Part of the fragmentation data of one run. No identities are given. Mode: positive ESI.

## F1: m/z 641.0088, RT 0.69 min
[191.001] 52,
[222.977] 80,
[255.992] 45,
[276.986] 60,
[278.916] 62,
[336.082] 55,
[362.893] 48,
[447.398] 83,
[489.335] 80,
[527.784] 50,
[540.013] 48,
[542.003] 48,
[549.784] 48,
[562.800] 60,
[572.905] 55,
[582.281] 48,
[598.836] 62,
[641.005] 100

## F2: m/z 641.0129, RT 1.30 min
[111.042] 56,
[254.909] 54,
[296.927] 52,
[307.958] 62,
[393.967] 46,
[451.777] 54,
[464.153] 46,
[470.950] 67,
[483.853] 58,
[518.023] 65,
[550.860] 62,
[584.816] 46,
[593.724] 65,
[601.793] 60,
[602.016] 100,
[621.697] 46,
[622.030] 44,
[639.135] 44

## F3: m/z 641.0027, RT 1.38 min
[288.832] 12,
[327.971] 14,
[339.239] 11,
[354.934] 18,
[456.717] 14,
[464.914] 11,
[475.001] 12,
[526.931] 16,
[548.437] 13,
[553.651] 16,
[566.963] 14,
[571.410] 21,
[575.860] 12,
[582.014] 33,
[590.428] 12,
[602.029] 30,
[633.722] 15,
[641.005] 100

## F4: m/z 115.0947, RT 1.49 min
[75.025] 37,
[90.948] 100,
[108.956] 69,
[115.098] 100

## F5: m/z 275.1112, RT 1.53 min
[129.960] 6,
[164.897] 5,
[205.086] 6,
[231.920] 9,
[241.883] 6,
[249.908] 8,
[259.111] 11,
[267.752] 5,
[267.882] 8,
[275.109] 100

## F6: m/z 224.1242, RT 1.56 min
[100.990] 7,
[139.983] 6,
[141.959] 16,
[144.030] 6,
[149.095] 7,
[158.973] 8,
[159.968] 21,
[165.058] 7,
[169.940] 13,
[172.950] 6,
[179.979] 6,
[180.875] 9,
[182.984] 7,
[184.981] 10,
[206.104] 7,
[213.983] 7,
[218.033] 8,
[224.125] 100

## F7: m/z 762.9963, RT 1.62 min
[140.076] 10,
[164.957] 8,
[164.989] 15,
[187.003] 9,
[274.938] 12,
[393.972] 8,
[457.988] 9,
[523.830] 8,
[540.004] 29,
[602.024] 14,
[622.041] 9,
[677.978] 8,
[679.697] 8,
[695.986] 18,
[721.943] 17,
[737.926] 11,
[739.975] 100,
[740.952] 27

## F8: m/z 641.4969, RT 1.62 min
[164.961] 51,
[195.905] 38,
[217.063] 31,
[267.043] 37,
[319.033] 32,
[351.856] 45,
[393.967] 49,
[396.699] 49,
[418.047] 42,
[455.988] 32,
[480.012] 40,
[523.096] 29,
[538.786] 49,
[555.116] 45,
[566.770] 34,
[582.018] 40,
[602.024] 100,
[617.878] 32

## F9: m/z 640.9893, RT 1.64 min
[138.984] 46,
[245.793] 34,
[271.024] 31,
[297.992] 47,
[357.214] 37,
[373.968] 25,
[408.778] 32,
[497.025] 37,
[501.809] 32,
[519.023] 26,
[526.702] 43,
[540.042] 25,
[542.192] 28,
[546.799] 28,
[561.994] 34,
[587.954] 35,
[602.038] 100,
[622.023] 46

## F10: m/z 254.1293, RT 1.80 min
[87.042] 18,
[89.059] 53,
[103.039] 52,
[103.073] 19,
[107.066] 6,
[119.068] 8,
[131.070] 25,
[132.074] 6,
[133.084] 83,
[134.089] 9,
[170.072] 9,
[191.089] 8,
[195.120] 13,
[207.124] 35,
[231.931] 7,
[239.090] 7,
[239.151] 100,
[240.143] 7

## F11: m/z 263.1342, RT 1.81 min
[102.055] 3,
[102.970] 3,
[121.100] 3,
[130.902] 3,
[193.065] 2,
[224.820] 5,
[260.939] 3,
[261.130] 100,
[263.136] 27

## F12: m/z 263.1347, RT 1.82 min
[132.099] 3,
[217.078] 2,
[221.997] 3,
[234.756] 3,
[236.014] 3,
[261.130] 100,
[263.137] 24

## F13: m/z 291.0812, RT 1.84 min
[107.082] 9,
[119.056] 10,
[133.009] 7,
[177.036] 8,
[190.022] 7,
[195.058] 6,
[225.008] 11,
[227.200] 8,
[239.071] 7,
[247.088] 9,
[250.971] 9,
[254.863] 10,
[263.031] 9,
[267.910] 10,
[282.922] 8,
[285.920] 8,
[289.089] 68,
[291.084] 100

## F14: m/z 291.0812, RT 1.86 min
[84.088] 5,
[84.954] 5,
[128.058] 3,
[133.011] 3,
[163.025] 5,
[173.996] 3,
[174.899] 5,
[219.035] 3,
[220.905] 4,
[221.057] 3,
[222.011] 3,
[229.088] 3,
[239.120] 7,
[253.146] 3,
[264.863] 4,
[266.905] 4,
[289.088] 100,
[291.079] 26

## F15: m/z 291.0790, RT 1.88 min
[130.060] 7,
[152.095] 11,
[205.009] 5,
[205.159] 11,
[235.951] 8,
[240.077] 8,
[247.081] 5,
[248.033] 8,
[248.956] 7,
[250.969] 5,
[255.085] 9,
[266.913] 9,
[268.926] 6,
[273.097] 10,
[280.918] 10,
[287.137] 7,
[289.087] 100,
[289.163] 8

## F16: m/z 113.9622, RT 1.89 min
[90.947] 74,
[91.024] 6,
[100.942] 19,
[108.957] 4,
[113.963] 100

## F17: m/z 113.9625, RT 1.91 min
[85.077] 4,
[90.948] 48,
[91.964] 4,
[100.943] 9,
[108.956] 3,
[113.964] 100

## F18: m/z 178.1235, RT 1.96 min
[114.944] 8,
[114.975] 9,
[116.970] 6,
[119.048] 5,
[126.972] 7,
[158.058] 8,
[178.125] 100

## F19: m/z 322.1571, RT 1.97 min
[182.081] 4,
[216.970] 2,
[230.080] 2,
[272.923] 3,
[281.015] 2,
[297.907] 3,
[302.124] 4,
[303.142] 100,
[304.146] 17,
[304.213] 4,
[305.158] 3,
[322.154] 29

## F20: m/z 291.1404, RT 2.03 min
[114.950] 6,
[156.976] 6,
[174.023] 5,
[206.002] 7,
[217.067] 6,
[225.078] 9,
[231.033] 6,
[237.945] 6,
[243.903] 6,
[251.971] 7,
[252.985] 9,
[259.114] 46,
[266.910] 5,
[273.885] 7,
[274.063] 7,
[289.091] 6,
[291.143] 100

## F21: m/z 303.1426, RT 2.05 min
[133.103] 10,
[165.096] 14,
[180.883] 7,
[183.176] 9,
[217.107] 6,
[218.987] 7,
[259.064] 6,
[260.002] 10,
[263.906] 7,
[264.927] 6,
[281.920] 8,
[284.169] 8,
[285.079] 14,
[299.905] 9,
[300.817] 7,
[301.103] 6,
[301.130] 9,
[303.140] 100

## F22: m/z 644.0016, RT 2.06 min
[115.054] 27,
[245.932] 32,
[250.914] 26,
[345.135] 28,
[373.954] 35,
[408.183] 34,
[478.890] 38,
[519.117] 43,
[545.100] 26,
[575.958] 26,
[581.999] 27,
[582.018] 32,
[586.166] 39,
[599.134] 31,
[602.016] 99,
[641.016] 100,
[641.985] 47,
[642.043] 49

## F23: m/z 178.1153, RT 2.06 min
[118.921] 27,
[119.050] 100,
[120.048] 36,
[124.082] 44,
[129.971] 34,
[150.009] 33,
[167.026] 22

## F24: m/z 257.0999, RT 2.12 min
[101.058] 2,
[116.003] 2,
[122.059] 2,
[133.066] 2,
[138.057] 2,
[140.067] 2,
[183.070] 2,
[196.090] 4,
[203.941] 2,
[204.983] 2,
[215.032] 3,
[219.058] 2,
[226.065] 2,
[234.961] 2,
[239.147] 10,
[241.989] 3,
[254.951] 3,
[257.099] 100

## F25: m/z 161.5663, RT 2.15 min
[100.027] 22,
[113.036] 29,
[117.036] 14,
[117.062] 12,
[126.043] 96,
[132.042] 23,
[135.052] 29,
[137.010] 11,
[137.990] 16,
[139.052] 100,
[148.055] 58,
[150.048] 14,
[151.984] 15

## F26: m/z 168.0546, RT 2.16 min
[84.960] 8,
[100.025] 2,
[102.970] 3,
[104.032] 3,
[118.999] 2,
[126.045] 7,
[126.969] 4,
[130.048] 2,
[135.045] 4,
[139.052] 8,
[143.995] 3,
[145.968] 2,
[147.034] 6,
[148.056] 12,
[155.042] 3,
[160.988] 3,
[162.000] 4,
[168.055] 100

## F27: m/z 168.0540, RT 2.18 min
[84.958] 3,
[91.024] 4,
[113.036] 7,
[117.039] 7,
[119.002] 4,
[120.975] 4,
[126.041] 15,
[135.050] 3,
[139.051] 4,
[139.980] 4,
[144.001] 5,
[145.019] 4,
[148.058] 13,
[149.958] 4,
[155.046] 12,
[158.973] 3,
[161.989] 5,
[168.054] 100

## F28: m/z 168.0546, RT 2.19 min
[84.958] 11,
[102.969] 5,
[125.988] 6,
[126.045] 13,
[127.074] 5,
[135.043] 9,
[139.052] 26,
[139.821] 7,
[143.975] 5,
[143.997] 6,
[144.961] 6,
[148.057] 17,
[148.961] 10,
[151.096] 7,
[155.044] 7,
[162.006] 7,
[163.030] 6,
[168.054] 100

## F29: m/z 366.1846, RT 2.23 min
[133.970] 5,
[162.088] 4,
[176.070] 6,
[220.992] 5,
[261.045] 6,
[278.092] 5,
[321.125] 6,
[325.155] 5,
[335.214] 3,
[337.204] 3,
[338.854] 4,
[338.904] 4,
[347.170] 100,
[348.175] 10,
[359.715] 3,
[363.747] 6,
[364.157] 3,
[366.183] 40

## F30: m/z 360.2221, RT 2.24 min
[87.045] 31,
[117.088] 9,
[131.068] 35,
[153.001] 11,
[175.095] 22,
[219.122] 23,
[221.017] 9,
[231.043] 11,
[239.025] 9,
[269.006] 10,
[269.893] 10,
[278.004] 9,
[278.923] 9,
[299.132] 11,
[307.177] 100,
[308.189] 21,
[341.017] 9,
[360.218] 14

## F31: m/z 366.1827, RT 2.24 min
[182.947] 9,
[197.115] 7,
[233.076] 6,
[238.056] 6,
[238.991] 12,
[263.899] 6,
[264.126] 6,
[271.032] 6,
[279.195] 8,
[286.280] 8,
[304.910] 8,
[308.021] 8,
[313.859] 6,
[319.193] 8,
[321.220] 8,
[347.170] 100,
[348.178] 6,
[366.178] 68

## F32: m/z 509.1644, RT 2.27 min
[209.006] 7,
[226.111] 9,
[238.004] 8,
[243.122] 8,
[277.000] 8,
[277.953] 10,
[287.144] 8,
[314.845] 8,
[339.177] 8,
[358.124] 8,
[393.081] 8,
[405.201] 9,
[409.388] 10,
[447.181] 7,
[468.932] 7,
[500.213] 12,
[507.180] 7,
[509.163] 100

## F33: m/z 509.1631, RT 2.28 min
[133.075] 6,
[171.033] 6,
[225.001] 7,
[290.958] 7,
[305.098] 8,
[312.837] 8,
[339.050] 8,
[376.995] 8,
[419.137] 7,
[426.835] 7,
[428.787] 6,
[429.223] 6,
[437.311] 7,
[459.985] 7,
[460.086] 7,
[471.017] 7,
[471.881] 7,
[509.168] 100

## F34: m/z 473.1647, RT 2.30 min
[91.055] 9,
[186.989] 6,
[245.130] 10,
[252.035] 7,
[261.119] 11,
[277.013] 12,
[293.056] 9,
[322.398] 10,
[345.212] 9,
[364.833] 6,
[393.116] 8,
[393.206] 100,
[394.203] 24,
[396.136] 7,
[426.987] 7,
[431.991] 8,
[453.807] 8,
[470.758] 7

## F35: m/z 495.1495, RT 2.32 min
[156.076] 4,
[183.076] 13,
[227.939] 5,
[260.927] 4,
[262.959] 5,
[263.069] 4,
[309.140] 5,
[314.095] 4,
[375.218] 5,
[380.092] 4,
[391.190] 4,
[415.186] 5,
[424.164] 5,
[437.949] 6,
[455.988] 4,
[478.982] 5,
[493.169] 6,
[495.144] 100

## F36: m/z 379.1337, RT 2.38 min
[133.966] 3,
[151.980] 2,
[194.090] 2,
[228.196] 2,
[250.833] 2,
[251.074] 2,
[295.110] 3,
[304.079] 2,
[313.206] 2,
[319.135] 10,
[320.115] 3,
[320.148] 2,
[377.142] 100,
[379.132] 52

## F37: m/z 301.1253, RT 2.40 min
[83.078] 3,
[133.089] 2,
[152.996] 3,
[154.113] 3,
[168.864] 3,
[175.058] 2,
[182.989] 3,
[184.094] 2,
[184.981] 3,
[194.867] 3,
[195.114] 2,
[214.079] 2,
[244.961] 2,
[245.079] 2,
[246.223] 3,
[248.903] 3,
[276.990] 2,
[301.128] 100

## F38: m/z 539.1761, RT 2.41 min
[87.042] 4,
[239.082] 4,
[247.065] 5,
[257.079] 5,
[297.140] 4,
[314.959] 5,
[320.131] 4,
[340.131] 4,
[360.987] 4,
[395.142] 4,
[419.222] 11,
[420.231] 4,
[424.238] 5,
[437.096] 5,
[439.242] 7,
[520.238] 5,
[537.196] 5,
[539.173] 100

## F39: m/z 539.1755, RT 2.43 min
[133.092] 4,
[163.034] 3,
[174.965] 3,
[219.045] 3,
[239.086] 5,
[267.179] 3,
[287.144] 3,
[310.132] 3,
[311.254] 3,
[416.837] 3,
[419.224] 10,
[420.231] 4,
[456.790] 3,
[483.100] 3,
[494.302] 3,
[499.063] 4,
[524.254] 3,
[539.175] 100

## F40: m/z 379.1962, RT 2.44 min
[83.084] 8,
[133.969] 5,
[166.959] 9,
[214.019] 6,
[215.027] 8,
[254.136] 6,
[263.111] 7,
[311.086] 6,
[319.135] 10,
[334.885] 7,
[335.864] 6,
[336.080] 7,
[346.358] 6,
[347.162] 9,
[355.039] 5,
[366.993] 8,
[377.140] 30,
[379.195] 100

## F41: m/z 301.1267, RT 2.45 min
[95.087] 3,
[144.985] 3,
[163.044] 5,
[187.059] 3,
[188.975] 3,
[197.049] 3,
[201.019] 3,
[205.118] 5,
[206.060] 3,
[223.065] 5,
[228.020] 3,
[234.991] 3,
[252.911] 3,
[257.106] 3,
[290.980] 3,
[299.079] 3,
[299.236] 3,
[301.126] 100

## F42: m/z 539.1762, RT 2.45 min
[133.101] 9,
[140.072] 17,
[239.081] 11,
[309.189] 11,
[419.223] 14,
[421.230] 10,
[435.214] 10,
[439.249] 11,
[451.223] 11,
[460.316] 10,
[460.948] 12,
[495.162] 12,
[510.985] 9,
[516.992] 10,
[522.224] 9,
[523.259] 18,
[537.173] 10,
[539.170] 100

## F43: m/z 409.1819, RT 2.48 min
[363.166] 3,
[407.188] 100,
[409.184] 61

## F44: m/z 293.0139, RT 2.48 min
[79.053] 8,
[81.052] 12,
[81.066] 5,
[106.050] 7,
[133.008] 7,
[133.937] 8,
[137.961] 10,
[143.090] 8,
[147.104] 8,
[185.983] 7,
[187.056] 14,
[202.101] 7,
[207.977] 7,
[209.008] 6,
[290.997] 9,
[293.016] 100

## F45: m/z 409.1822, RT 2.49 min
[349.183] 7,
[407.189] 100,
[409.184] 75

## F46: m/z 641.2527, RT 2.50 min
[89.059] 14,
[133.085] 27,
[156.011] 12,
[177.112] 12,
[271.031] 12,
[283.177] 2,
[371.228] 100,
[372.229] 24,
[373.229] 2

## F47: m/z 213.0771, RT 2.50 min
[104.031] 10,
[128.046] 9,
[139.034] 11,
[139.055] 12,
[143.999] 12,
[147.038] 50,
[148.038] 8,
[148.059] 8,
[152.857] 8,
[160.046] 22,
[160.992] 19,
[178.997] 9,
[183.078] 18,
[190.071] 9,
[205.016] 14,
[207.021] 10,
[207.047] 9,
[213.077] 100

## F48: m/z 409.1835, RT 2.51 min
[349.182] 12,
[407.188] 100,
[409.186] 13

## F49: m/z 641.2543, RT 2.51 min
[89.059] 13,
[133.085] 28,
[156.014] 4,
[177.111] 12,
[271.031] 13,
[272.036] 3,
[327.202] 3,
[371.228] 100,
[372.234] 16,
[373.237] 4

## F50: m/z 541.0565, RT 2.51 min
[116.027] 3,
[156.011] 50,
[157.014] 6,
[158.015] 2,
[271.032] 100,
[272.031] 15,
[273.035] 4

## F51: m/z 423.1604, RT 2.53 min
[145.017] 3,
[150.032] 3,
[156.013] 3,
[163.024] 3,
[207.058] 4,
[221.067] 5,
[243.092] 3,
[250.151] 3,
[251.080] 5,
[271.029] 4,
[305.155] 4,
[320.140] 3,
[363.168] 9,
[365.149] 5,
[373.278] 5,
[400.980] 3,
[421.169] 73,
[423.158] 100

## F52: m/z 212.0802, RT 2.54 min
[84.959] 7,
[113.035] 7,
[128.066] 7,
[139.054] 6,
[148.056] 5,
[153.002] 6,
[161.064] 18,
[168.055] 6,
[170.963] 6,
[174.073] 13,
[183.078] 10,
[193.111] 4,
[197.958] 8,
[203.017] 6,
[212.080] 100

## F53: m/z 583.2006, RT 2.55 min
[176.117] 4,
[241.126] 6,
[283.127] 3,
[352.022] 3,
[400.463] 3,
[410.894] 4,
[412.156] 3,
[422.941] 5,
[437.953] 4,
[457.009] 6,
[463.268] 8,
[475.994] 6,
[482.275] 4,
[483.276] 5,
[525.039] 5,
[545.199] 4,
[548.336] 4,
[583.205] 100

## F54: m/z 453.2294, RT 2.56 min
[151.978] 5,
[209.129] 8,
[313.022] 4,
[329.075] 5,
[330.092] 8,
[331.945] 6,
[352.064] 5,
[377.686] 7,
[377.976] 4,
[382.891] 5,
[402.807] 6,
[421.146] 7,
[435.223] 38,
[436.218] 13,
[437.124] 4,
[450.213] 7,
[451.218] 20,
[453.231] 100

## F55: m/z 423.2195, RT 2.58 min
[90.977] 5,
[99.043] 5,
[186.939] 4,
[197.036] 4,
[201.062] 6,
[260.071] 4,
[303.115] 4,
[329.964] 4,
[357.210] 4,
[360.067] 4,
[363.191] 5,
[375.221] 11,
[379.110] 4,
[388.055] 4,
[391.202] 6,
[421.121] 6,
[421.166] 13,
[423.219] 100

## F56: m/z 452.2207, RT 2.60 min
[171.137] 3,
[217.105] 4,
[246.079] 5,
[262.042] 4,
[269.048] 4,
[287.147] 4,
[288.151] 3,
[336.108] 4,
[339.217] 5,
[345.154] 4,
[349.174] 8,
[350.185] 6,
[363.163] 6,
[400.183] 4,
[407.186] 16,
[418.990] 5,
[441.525] 3,
[452.219] 100

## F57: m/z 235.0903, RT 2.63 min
[93.975] 8,
[103.074] 5,
[116.885] 8,
[126.046] 14,
[138.034] 12,
[147.037] 47,
[152.059] 7,
[155.019] 5,
[160.046] 30,
[177.002] 6,
[179.000] 12,
[182.059] 24,
[187.012] 5,
[203.078] 6,
[205.012] 5,
[205.094] 10,
[223.025] 9,
[235.091] 100

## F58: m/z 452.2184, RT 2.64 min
[393.211] 52,
[394.214] 7,
[452.217] 100

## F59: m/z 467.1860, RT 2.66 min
[157.097] 2,
[161.131] 2,
[179.944] 2,
[196.941] 2,
[207.052] 5,
[275.896] 3,
[291.040] 3,
[298.073] 3,
[349.192] 3,
[401.890] 2,
[406.894] 2,
[407.184] 11,
[408.189] 8,
[465.122] 3,
[465.196] 100,
[467.186] 45

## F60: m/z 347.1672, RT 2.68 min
[109.063] 2,
[134.057] 4,
[153.053] 2,
[194.936] 2,
[199.073] 2,
[211.000] 2,
[211.033] 3,
[251.079] 2,
[252.909] 3,
[257.035] 2,
[274.986] 2,
[324.214] 2,
[329.166] 3,
[332.137] 3,
[344.373] 2,
[345.081] 3,
[345.151] 9,
[347.165] 100

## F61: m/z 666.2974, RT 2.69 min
[277.103] 10,
[304.910] 5,
[323.188] 5,
[364.149] 5,
[378.053] 6,
[391.104] 5,
[391.976] 8,
[449.173] 5,
[565.731] 6,
[569.315] 100,
[570.318] 23,
[571.318] 6,
[585.286] 5,
[590.325] 5,
[617.666] 6,
[622.018] 6,
[623.034] 5,
[663.287] 10

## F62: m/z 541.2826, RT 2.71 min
[123.044] 5,
[136.930] 5,
[181.025] 5,
[251.073] 12,
[299.022] 6,
[302.889] 7,
[360.027] 6,
[419.279] 7,
[453.207] 17,
[481.260] 22,
[497.229] 56,
[498.241] 7,
[500.245] 6,
[523.275] 39,
[524.276] 13,
[538.303] 8,
[539.263] 42,
[541.284] 100

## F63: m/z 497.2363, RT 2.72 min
[495.240] 100,
[497.236] 91

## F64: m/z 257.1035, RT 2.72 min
[116.961] 6,
[134.977] 6,
[138.035] 15,
[147.038] 39,
[160.045] 40,
[160.991] 5,
[178.999] 28,
[181.000] 6,
[182.059] 18,
[204.074] 24,
[205.015] 14,
[205.072] 6,
[222.019] 6,
[223.027] 5,
[231.037] 6,
[235.087] 11,
[249.047] 6,
[257.102] 100

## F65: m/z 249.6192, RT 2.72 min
[84.094] 7,
[139.050] 15,
[145.011] 6,
[161.063] 15,
[163.027] 24,
[174.072] 6,
[181.042] 10,
[183.075] 11,
[189.043] 21,
[196.087] 13,
[196.110] 6,
[205.088] 14,
[207.051] 27,
[218.098] 14,
[225.063] 8,
[227.104] 100,
[231.059] 6,
[233.069] 25

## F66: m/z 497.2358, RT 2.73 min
[437.236] 8,
[438.239] 2,
[495.242] 100,
[497.239] 22

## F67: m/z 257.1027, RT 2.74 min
[89.059] 11,
[146.041] 11,
[147.039] 12,
[160.043] 19,
[160.988] 6,
[161.069] 11,
[182.059] 16,
[183.076] 13,
[204.073] 26,
[205.020] 10,
[222.016] 8,
[226.091] 6,
[227.099] 15,
[235.083] 6,
[239.147] 10,
[249.041] 6,
[251.042] 8,
[257.103] 100

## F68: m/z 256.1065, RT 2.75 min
[89.058] 12,
[124.029] 10,
[146.041] 8,
[147.034] 12,
[151.095] 6,
[159.047] 16,
[160.046] 9,
[161.066] 17,
[168.054] 7,
[174.071] 7,
[177.041] 9,
[181.042] 10,
[183.075] 13,
[205.013] 10,
[205.092] 24,
[222.073] 7,
[227.104] 12,
[256.108] 100

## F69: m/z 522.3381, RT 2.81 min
[87.044] 2,
[89.059] 37,
[131.070] 3,
[133.085] 44,
[134.089] 2,
[177.111] 20,
[221.138] 9,
[265.165] 5,
[309.190] 4,
[353.218] 2,
[415.253] 2,
[459.281] 3,
[503.306] 100,
[504.309] 24,
[505.313] 5,
[520.333] 94,
[522.338] 5

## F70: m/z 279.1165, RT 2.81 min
[89.057] 8,
[134.029] 8,
[138.032] 26,
[139.036] 10,
[146.041] 8,
[147.037] 45,
[156.038] 7,
[160.047] 21,
[161.065] 8,
[176.983] 8,
[179.001] 10,
[182.059] 45,
[204.072] 34,
[205.016] 25,
[222.017] 8,
[235.089] 16,
[249.039] 33,
[279.118] 100

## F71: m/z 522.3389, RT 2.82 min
[87.043] 3,
[89.059] 42,
[133.085] 42,
[134.089] 3,
[177.112] 22,
[221.139] 6,
[265.165] 3,
[309.187] 2,
[415.255] 2,
[459.280] 2,
[503.306] 100,
[504.309] 23,
[505.310] 5,
[520.333] 86,
[522.337] 5

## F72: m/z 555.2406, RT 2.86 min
[103.078] 2,
[121.976] 2,
[127.108] 3,
[152.064] 3,
[153.030] 2,
[273.128] 2,
[289.019] 2,
[301.077] 2,
[320.145] 3,
[393.872] 3,
[427.130] 3,
[434.897] 3,
[437.232] 4,
[444.347] 3,
[495.245] 6,
[553.150] 3,
[553.246] 100,
[555.243] 52

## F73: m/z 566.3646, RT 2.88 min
[87.043] 2,
[89.059] 29,
[131.069] 2,
[133.086] 31,
[177.112] 14,
[221.138] 4,
[265.164] 3,
[503.303] 2,
[547.332] 69,
[548.334] 15,
[549.338] 5,
[564.359] 100,
[566.362] 6

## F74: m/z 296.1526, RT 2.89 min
[89.059] 10,
[139.071] 4,
[142.010] 5,
[147.040] 6,
[150.983] 4,
[151.039] 4,
[167.019] 5,
[220.092] 7,
[237.143] 5,
[247.732] 4,
[250.118] 7,
[251.082] 5,
[251.119] 7,
[255.073] 7,
[278.146] 5,
[293.168] 6,
[294.144] 31,
[296.153] 100

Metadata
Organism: Homo sapiens
Instrument: maXis impact HD
Sample: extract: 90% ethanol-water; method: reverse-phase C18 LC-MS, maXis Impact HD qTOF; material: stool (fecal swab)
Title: American Gut Phase 1 - Metabolomics
